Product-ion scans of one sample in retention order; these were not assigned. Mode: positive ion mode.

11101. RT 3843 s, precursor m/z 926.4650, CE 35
STRONG [over 20%]	765.3574 764.5080
WEAK [up to 20%]	676.4208 747.4312 891.4445 873.4598 644.3610

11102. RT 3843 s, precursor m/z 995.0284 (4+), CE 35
STRONG [over 20%]	1080.4193 1069.5251 975.2175 1214.9546 1130.3314 1035.9885 859.5135 1157.5024 909.6475 937.8275 914.4128 913.7833 1356.6244 904.7877 1081.1416 1239.2522 922.9825 639.5050

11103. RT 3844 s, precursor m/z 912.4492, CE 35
STRONG [over 20%]	750.2955
WEAK [up to 20%]	661.3242 732.3597 876.4414 629.3333

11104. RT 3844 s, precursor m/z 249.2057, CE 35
STRONG [over 20%]	173.0438 114.8944
WEAK [up to 20%]	231.0516 117.0134 174.8354 100.9832

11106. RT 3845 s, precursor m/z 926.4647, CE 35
STRONG [over 20%]	764.3665
WEAK [up to 20%]	675.4897 746.3693 643.4563 890.3537 872.3851

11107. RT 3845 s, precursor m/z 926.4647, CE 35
STRONG [over 20%]	765.3629 764.4527
WEAK [up to 20%]	676.5093 747.3699 873.4892 891.4141 644.5198

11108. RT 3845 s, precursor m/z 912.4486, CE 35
STRONG [over 20%]	750.3471
WEAK [up to 20%]	661.2943 732.3356 629.3770 876.4838 858.4036

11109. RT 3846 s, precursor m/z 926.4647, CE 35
STRONG [over 20%]	766.3852 765.5241
WEAK [up to 20%]	764.3749 677.5309 748.4957 892.5013 874.5208 676.6065 645.4821

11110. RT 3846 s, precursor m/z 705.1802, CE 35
STRONG [over 20%]	648.2667 687.3730 661.3994 638.7885 271.2124 640.3106
WEAK [up to 20%]	681.4696 487.2268 658.2325 541.3903 673.3791 451.2472 502.5085 572.8932 339.1798 611.4938 409.3972 570.1297

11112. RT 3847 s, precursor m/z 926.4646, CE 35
STRONG [over 20%]	765.3669 764.5994
WEAK [up to 20%]	676.4434 747.3758 891.5009 644.5220 873.4986 789.4318

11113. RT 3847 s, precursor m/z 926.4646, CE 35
STRONG [over 20%]	766.3830 765.5632
WEAK [up to 20%]	677.4316 764.4161 874.4667 892.5261 748.4221 645.3510 747.7839

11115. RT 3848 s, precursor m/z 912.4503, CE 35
STRONG [over 20%]	750.4339
WEAK [up to 20%]	661.3233 732.2781 629.4214 876.4504

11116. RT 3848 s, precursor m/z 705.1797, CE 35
STRONG [over 20%]	686.5476 687.4177 657.8122 672.6010 457.2883 540.7592 316.2953 633.4343 677.6856 601.6608 572.5184 648.3572 517.4556 542.2480 661.1987 656.1622 592.1498 657.0151

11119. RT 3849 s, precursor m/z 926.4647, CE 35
STRONG [over 20%]	766.3876 765.5012
WEAK [up to 20%]	764.4068 677.3950 748.3841 892.4062 874.4722 676.5300

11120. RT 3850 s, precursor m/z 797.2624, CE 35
STRONG [over 20%]	271.0802 665.1105
WEAK [up to 20%]	647.2181 313.2696 359.1520

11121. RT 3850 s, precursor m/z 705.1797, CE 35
STRONG [over 20%]	687.4214 669.4680 542.7081 652.5629 637.5831 619.0736 541.4180 571.4566 623.8635 661.4789 667.4769 635.8764 561.1944 593.3075 522.1347 293.0087 287.1077 648.7836

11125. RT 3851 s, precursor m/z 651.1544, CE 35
STRONG [over 20%]	271.1008 519.0518
WEAK [up to 20%]	433.1808 565.1781

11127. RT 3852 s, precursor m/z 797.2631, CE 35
STRONG [over 20%]	271.0596 665.1693
WEAK [up to 20%]	647.2596 379.0933 753.2142 621.0369

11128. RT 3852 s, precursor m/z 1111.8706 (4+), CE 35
STRONG [over 20%]	1518.2493 1518.9209 704.7906 1012.6323
WEAK [up to 20%]	648.3889 1408.6523 696.2290 705.4677 1363.6172 591.9220 859.3654 1575.1713 1409.6854 1364.3112 737.5477 625.9434 634.4485

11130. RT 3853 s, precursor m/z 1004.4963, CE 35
STRONG [over 20%]	986.3843 985.7627
WEAK [up to 20%]	307.9769 823.9678 842.3401

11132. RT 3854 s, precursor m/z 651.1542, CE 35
STRONG [over 20%]	271.0313 519.1850
WEAK [up to 20%]	565.0306

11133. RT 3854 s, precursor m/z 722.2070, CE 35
STRONG [over 20%]	703.4285 541.2205 704.3762 366.3380 317.2269 661.2726 396.3668 640.9215 588.0316 678.4803 675.3251 689.1773 421.2066 291.1786 581.5491 473.9263 419.1462 677.4852

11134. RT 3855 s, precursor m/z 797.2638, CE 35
STRONG [over 20%]	270.9997 665.1791
WEAK [up to 20%]	647.3335 313.0785 621.3086 359.2403

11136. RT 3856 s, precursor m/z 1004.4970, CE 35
STRONG [over 20%]	986.2113
WEAK [up to 20%]	842.2245

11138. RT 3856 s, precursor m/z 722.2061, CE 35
STRONG [over 20%]	703.6678 704.3898 316.1238 541.2379 595.4370 575.1303 629.9396 693.2230 705.1017 492.9468 607.3576 565.3161 529.5038 459.1757
WEAK [up to 20%]	416.3087 314.3928 445.4482 427.2185

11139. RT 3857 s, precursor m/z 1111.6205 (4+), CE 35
STRONG [over 20%]	1519.0300 1518.2797 705.0303 1012.9164 648.4866 1364.2355
WEAK [up to 20%]	1575.0902 1408.6654 1363.6058 696.0043 1050.2998 950.3768 1520.0786 591.8716 859.3501 1409.7400 821.4822 859.9812

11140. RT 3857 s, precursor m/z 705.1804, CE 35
STRONG [over 20%]	688.4201 687.6125 686.9715 675.5170 512.4012 427.0548 553.2298 641.4959 614.2342 437.3320 661.4481 609.4182 307.1458 669.3082 415.1722 631.3129 542.3620 393.9308

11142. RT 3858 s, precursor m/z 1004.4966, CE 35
STRONG [over 20%]	986.1995
WEAK [up to 20%]	308.1716

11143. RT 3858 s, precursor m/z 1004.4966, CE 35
STRONG [over 20%]	987.3975
WEAK [up to 20%]	986.7251 966.2303 843.3136

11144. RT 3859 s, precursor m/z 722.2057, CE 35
STRONG [over 20%]	540.9163 704.4086 703.4684 624.6426 632.2586 581.6032 661.2078 685.9573 520.0697 691.2677
WEAK [up to 20%]	393.0209 590.0154 675.2082 618.4604 637.6266 627.5130 586.8806 301.9905

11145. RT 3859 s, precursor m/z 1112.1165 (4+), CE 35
STRONG [over 20%]	1518.2756 1518.9476 704.8681 648.4778
WEAK [up to 20%]	1012.6775 1363.8273 859.5420 695.8658 1408.7483 1575.2202 639.5256 1050.4180 705.7056 1051.1155 1364.8837 737.0536 595.0244 696.7970

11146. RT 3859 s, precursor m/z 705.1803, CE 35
STRONG [over 20%]	688.5020 687.4094 602.1439 647.6724 632.8483 543.2332 662.0173 559.3089 300.0705 692.6596
WEAK [up to 20%]	616.1426 410.2996 584.0914 441.4569 689.3107 618.4707 564.2552 486.4476

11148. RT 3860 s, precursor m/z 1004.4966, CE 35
STRONG [over 20%]	987.2883
WEAK [up to 20%]	308.0999 915.2502

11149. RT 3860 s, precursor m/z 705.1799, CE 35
STRONG [over 20%]	687.3582 641.1075 688.4637 359.1929 685.2294 499.2932 630.5587 572.2398 524.2803 425.3289
WEAK [up to 20%]	439.3887 608.1816 463.1268 644.2897 565.8474 269.1738 483.3311 673.5565

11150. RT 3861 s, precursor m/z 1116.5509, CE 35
STRONG [over 20%]	954.4127 792.4169
WEAK [up to 20%]	918.4312 816.4248 774.4171 953.7445 1080.5255 900.5255 703.3316

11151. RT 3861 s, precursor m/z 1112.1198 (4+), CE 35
STRONG [over 20%]	1518.5729 704.7736
WEAK [up to 20%]	1012.8474 648.2028 1408.8467 1363.7173 859.2975 1364.4492 695.8465 634.3848 1575.1462

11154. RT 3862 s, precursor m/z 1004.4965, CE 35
STRONG [over 20%]	987.2355
WEAK [up to 20%]	843.3571 849.2830 976.0179 971.1208 477.4693 950.7395

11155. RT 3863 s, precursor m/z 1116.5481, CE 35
STRONG [over 20%]	954.3477 792.3110
WEAK [up to 20%]	918.5242 1080.4619 900.5052 703.4375 936.2997

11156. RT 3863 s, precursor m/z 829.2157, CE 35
STRONG [over 20%]	301.1899
WEAK [up to 20%]	286.1139

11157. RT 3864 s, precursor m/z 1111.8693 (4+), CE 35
STRONG [over 20%]	1518.5614 705.0276 1519.3519
WEAK [up to 20%]	1012.8918 1364.0502 1408.6403 648.3062 1575.0675 859.7754 591.9058 639.3878 696.1654 648.9461 1486.5983

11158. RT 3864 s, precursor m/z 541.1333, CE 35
STRONG [over 20%]	231.0884 377.1381 255.0597 273.1557 523.4428
WEAK [up to 20%]	359.0894 229.1387 315.1107 522.6417 187.0515 211.0318 213.0105 183.0623 333.2313 184.9704 480.5679 227.0373 181.1120

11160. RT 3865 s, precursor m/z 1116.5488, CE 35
STRONG [over 20%]	954.4221 792.3190
WEAK [up to 20%]	703.3220 900.4534 1080.3816 918.3668 774.4623 671.4813

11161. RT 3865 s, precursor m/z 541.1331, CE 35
STRONG [over 20%]	231.0270 377.0704 273.0786 255.0611 522.8580
WEAK [up to 20%]	359.2582 523.5170 406.2769 211.1254 212.9814 341.1535 229.2225 187.0297 439.4539 481.2686 203.1425 507.0544 237.2103

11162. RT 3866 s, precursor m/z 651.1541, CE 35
STRONG [over 20%]	272.1342 271.0460 520.0612 519.0566
WEAK [up to 20%]	434.2196 566.1062 433.3419

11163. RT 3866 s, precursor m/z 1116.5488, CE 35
STRONG [over 20%]	955.3165 793.4181 954.4818
WEAK [up to 20%]	792.3158 1081.4441 919.4875 775.3407 901.4303 704.3882

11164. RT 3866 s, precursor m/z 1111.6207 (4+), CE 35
STRONG [over 20%]	1518.6533 704.9103
WEAK [up to 20%]	1519.5087 648.1179 1012.9636 1363.8345 859.9443 1364.7072 696.0693 1408.8707 639.5200

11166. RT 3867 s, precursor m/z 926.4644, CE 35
STRONG [over 20%]	764.2902
WEAK [up to 20%]	746.3035 643.2305 675.4084 788.4894 872.4028 890.3533

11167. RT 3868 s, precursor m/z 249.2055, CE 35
STRONG [over 20%]	172.9791 114.9298
WEAK [up to 20%]	231.0474 116.8715 175.0446

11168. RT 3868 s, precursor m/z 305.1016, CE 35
STRONG [over 20%]	202.9865

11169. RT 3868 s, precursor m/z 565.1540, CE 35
STRONG [over 20%]	271.0586 433.1599
WEAK [up to 20%]	403.1304

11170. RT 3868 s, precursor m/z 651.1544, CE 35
STRONG [over 20%]	271.0995 272.1123 520.1290 519.0209
WEAK [up to 20%]	566.0683 634.1575 433.0424 434.1724 476.2975 404.1711

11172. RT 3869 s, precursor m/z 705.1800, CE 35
STRONG [over 20%]	687.2145 572.7017 474.0523 353.0610 401.7940 648.4689 607.1013 528.8695 685.8987 590.5982 576.5657 661.1727 669.3336 439.3253 396.1652 611.8849 391.4319 397.2491

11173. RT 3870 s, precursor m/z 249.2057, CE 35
STRONG [over 20%]	173.0123 114.9463
WEAK [up to 20%]	116.9218 231.1103 174.9145 100.9669

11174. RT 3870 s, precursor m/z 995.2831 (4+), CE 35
STRONG [over 20%]	1130.1677 909.1620 1240.0741 1129.5044 975.3203 913.8818 1080.0698 909.9343 1081.5271 976.5229 779.9111 725.7602 819.5321 1116.6943 964.1089
WEAK [up to 20%]	907.4266 1080.6949 1173.5540

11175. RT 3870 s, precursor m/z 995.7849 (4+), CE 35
STRONG [over 20%]	975.6588 1215.8845 1130.7593 1202.5242 1080.4620 1067.4703 909.9419 937.9418 1157.5010 1069.9572 1081.0676 1356.9709 1036.2781 885.3749 1116.9810 914.4192 938.5726 859.6810

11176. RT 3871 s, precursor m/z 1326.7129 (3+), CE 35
STRONG [over 20%]	1604.1102 1356.4248 1462.9081 1462.2228 1617.4330 1369.5887 1405.7512
WEAK [up to 20%]	1036.1619 1476.0521 771.0813 1406.4081 1419.3812 1618.3451 1604.9772 1201.6005 623.8286 1370.6254 1266.3190

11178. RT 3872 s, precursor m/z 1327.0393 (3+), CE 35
STRONG [over 20%]	1604.2898 1462.4958 1356.3787
WEAK [up to 20%]	1406.3567 1617.4386 770.9612 1370.2450 1356.9878 1476.1249 1618.3666 1405.7106 1118.5812 1036.2112 1419.4662 1463.3143 1266.3541 1167.4199 1603.3707

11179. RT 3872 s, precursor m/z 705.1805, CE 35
STRONG [over 20%]	396.3450 687.3441 668.7744 673.4567 619.1902 690.7842 679.1942 200.9773 584.2462 517.4543 543.2908 589.1772 539.5927 271.1735 529.4016 557.6702 345.3507 513.3216

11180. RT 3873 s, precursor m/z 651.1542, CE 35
STRONG [over 20%]	272.1667 520.0427 271.0872 519.0956
WEAK [up to 20%]	566.1290 434.1052 502.2942 634.0957 404.1895

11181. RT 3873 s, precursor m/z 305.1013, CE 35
STRONG [over 20%]	203.0286

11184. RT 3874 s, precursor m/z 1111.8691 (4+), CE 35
STRONG [over 20%]	1518.3746
WEAK [up to 20%]	704.9894 648.3557 753.6608 1012.5701 696.3788 1408.8440 639.7581 1013.6349

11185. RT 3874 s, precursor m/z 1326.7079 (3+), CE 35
STRONG [over 20%]	1603.9945 1617.4905 1369.6101 1462.1976 1356.1931 1475.5543 1462.8248 1356.8240 1405.6226
WEAK [up to 20%]	1476.2588 1618.3866 1419.4288 771.0239 1734.9919 624.1525 1406.3165 1201.6660 1215.0532

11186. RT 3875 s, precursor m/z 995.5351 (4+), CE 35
STRONG [over 20%]	1080.6486 1129.9189 975.2911 910.3723 909.2488 1073.7471 1119.0575 1117.7839 774.7728 977.0465 933.4407 913.1382 1069.5811 1215.2903 1187.3433 701.3992 738.8271 860.3279

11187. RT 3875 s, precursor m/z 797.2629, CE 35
STRONG [over 20%]	271.1473 665.1890
WEAK [up to 20%]	621.2628 753.0899 313.2252 518.9947 647.3194 629.2661 778.7629 337.0150

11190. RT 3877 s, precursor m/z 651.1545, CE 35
STRONG [over 20%]	271.0868 519.1782
WEAK [up to 20%]	565.1072 433.0910

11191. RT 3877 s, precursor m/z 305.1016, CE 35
STRONG [over 20%]	203.0287

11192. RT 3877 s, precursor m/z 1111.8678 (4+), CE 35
STRONG [over 20%]	1518.2343 704.7667 648.1182 1012.5249 859.3783
WEAK [up to 20%]	1363.7496 696.5782 1518.9911 1408.5730 1550.8466 909.5632 1315.9009 1566.8260 591.9505 485.1970 949.3016 1520.3905 967.7180

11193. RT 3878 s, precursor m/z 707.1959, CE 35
STRONG [over 20%]	689.2430 452.1920 537.1462 675.5879 486.9376 543.8877 688.3165 525.0049 633.2890 329.2765 526.5272 572.2330
WEAK [up to 20%]	603.3469 663.5649 622.7366 504.4313 634.3209 380.2554

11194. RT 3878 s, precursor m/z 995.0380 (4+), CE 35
STRONG [over 20%]	1069.5269 1080.1560 1369.9174 1081.2192 909.0714 1214.8248 913.1257 1215.5326 552.2725 815.4792 973.8872 1066.9359 1477.9537 476.6072 1238.0276 774.1710
WEAK [up to 20%]	624.2460 391.2713

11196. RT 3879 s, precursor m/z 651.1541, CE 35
STRONG [over 20%]	271.0986 519.0644
WEAK [up to 20%]	565.0546 433.0468

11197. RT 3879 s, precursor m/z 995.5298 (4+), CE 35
STRONG [over 20%]	1069.7115 975.3041 1080.4873 1129.8508 908.7412 913.0098
WEAK [up to 20%]	1118.6992 961.5952 802.9580 937.5659 1240.1553 935.8074 774.2844 859.4855 775.4006 1319.6603 1215.4453 743.4785

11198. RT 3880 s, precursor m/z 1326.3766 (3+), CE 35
STRONG [over 20%]	1604.2142 1462.5483 1356.2195 1356.8906
WEAK [up to 20%]	1617.3877 1405.7563 1475.8988 1369.6082 1735.2893 1476.8762 1201.8827 1406.3628 1266.0735 770.9613 1119.0759 1618.2125 1419.9064 1067.3618

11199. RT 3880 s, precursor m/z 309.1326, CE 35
STRONG [over 20%]	229.0883 213.0300
WEAK [up to 20%]	245.1104 291.0548 119.0708 203.1873 199.1505 211.1745 217.1043 273.0521 185.1224 255.2435 169.1116 227.0321

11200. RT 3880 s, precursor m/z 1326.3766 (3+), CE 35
STRONG [over 20%]	1605.0052 1463.3079 1604.1366 1356.5819 1357.4034 1462.4760 1406.1779
WEAK [up to 20%]	1407.0032 771.0652 1036.0336 1119.2656 771.9717 1202.6669 1512.2837 1201.7739 1476.2927 1037.1230 1617.7714

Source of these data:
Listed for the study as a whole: Petroselinum crispum, blank sample
MS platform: LTQ-FT (Thermo Fisher Scientific)
Sample: cultivar: Paramount; tissue: shoot; treatment: greenhouse grown
Dataset: LC-MS analysis of parsley
